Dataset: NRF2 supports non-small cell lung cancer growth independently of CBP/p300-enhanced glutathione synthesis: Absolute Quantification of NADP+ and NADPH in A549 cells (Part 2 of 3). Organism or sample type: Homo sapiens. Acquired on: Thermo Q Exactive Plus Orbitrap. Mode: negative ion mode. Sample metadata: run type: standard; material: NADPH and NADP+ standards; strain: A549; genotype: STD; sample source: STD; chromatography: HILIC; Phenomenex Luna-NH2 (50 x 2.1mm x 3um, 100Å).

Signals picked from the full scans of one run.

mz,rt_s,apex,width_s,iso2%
606.987,96,6.9e4,13,-
184.996,96,5.4e4,9,-
204.971,96,4.3e4,14,-
217.033,96,3.3e4,2,-
216.972,96,2.8e4,7,-
172.109,96,2.7e4,3,-
155.947,96,7.0e5,2,-
246.981,96,1.6e5,13,-
568.977,96,8.0e4,26,-
318.966,96,5.3e4,17,-
276.931,96,3.6e4,15,-
278.930,96,3.1e4,10,-
164.970,96,2.7e4,12,-
256.996,96,2.3e5,12,-
332.982,96,1.8e5,14,-
338.999,96,1.1e5,16,-
328.985,96,8.9e4,21,-
345.016,96,7.4e4,18,-
503.005,96,5.2e4,6,-
492.991,96,4.5e4,16,-
229.050,96,4.2e4,12,-
76.970,97,2.9e5,3,-
183.993,97,7.8e5,10,-
73.030,97,4.6e5,7,-
141.983,97,1.1e5,7,-
150.983,97,6.2e4,5,-
435.275,97,3.2e4,4,-
574.941,97,2.7e4,4,-
265.996,97,8.0e4,13,-
181.010,98,7.7e5,16,-
94.981,98,7.0e5,2,-
290.971,98,3.6e4,8,-
168.016,98,8.0e4,8,-
155.947,99,7.1e5,5,-
216.978,99,4.6e4,7,-
157.087,99,2.9e4,10,-
603.961,99,3.6e4,7,-
94.981,99,7.8e5,2,-
198.954,99,3.6e4,8,-
644.963,100,1.0e5,34,-
172.950,100,3.9e4,7,-
87.045,100,2.8e4,22,-
577.949,100,2.7e4,3,-
129.020,100,2.7e4,11,-
172.081,100,2.9e5,10,-
174.984,100,4.4e4,3,-
217.029,100,3.0e4,2,-
110.958,100,2.6e4,3,-
253.075,101,3.6e4,4,-
85.030,101,3.3e4,9,-
132.982,101,1.0e6,3,-
187.018,101,3.1e4,39,-
421.002,101,1.2e5,35,-
480.957,101,3.8e4,13,-
286.974,101,3.2e4,22,-
322.967,101,3.2e4,11,-
636.966,101,3.1e4,5,-
365.032,101,3.0e4,7,-
565.968,101,2.9e4,3,-
76.970,102,3.3e5,5,-
248.080,102,2.9e4,5,-
469.029,102,2.7e4,6,-
132.982,102,1.1e6,2,-
155.947,102,7.8e5,4,-
136.937,102,4.4e5,36,-
202.980,102,6.4e4,5,-
221.046,102,2.8e4,8,-
142.020,102,1.5e6,4,-
726.966,102,5.8e4,11,-
172.103,102,4.8e4,6,-
622.006,102,2.9e4,11,-
390.255,102,2.8e4,7,-
200.953,102,3.3e4,10,-
149.061,102,2.9e4,5,-
73.030,103,4.4e5,3,-
150.003,103,4.2e4,11,-
149.011,103,3.7e4,16,-
158.912,103,3.3e4,19,-
158.064,103,3.1e4,6,-
141.013,103,2.8e5,2,-
126.997,103,4.2e4,7,-
94.030,103,3.7e4,5,-
143.072,103,3.5e4,7,-
288.909,103,3.3e4,3,-
600.971,103,2.8e4,6,-
172.082,104,3.9e5,10,-
154.942,104,6.8e4,4,-
154.954,104,5.5e4,10,-
427.019,104,3.7e4,23,-
172.994,104,3.4e4,9,-
65.016,104,3.1e4,3,-
157.994,104,3.0e4,8,-
556.943,104,2.7e4,8,-
175.043,104,1.3e6,3,-
76.970,104,3.1e5,2,-
650.981,104,5.1e4,16,-
202.030,104,5.0e4,3,-
578.992,104,4.4e4,16,-
159.066,104,3.0e4,4,-
160.019,104,2.6e4,2,-
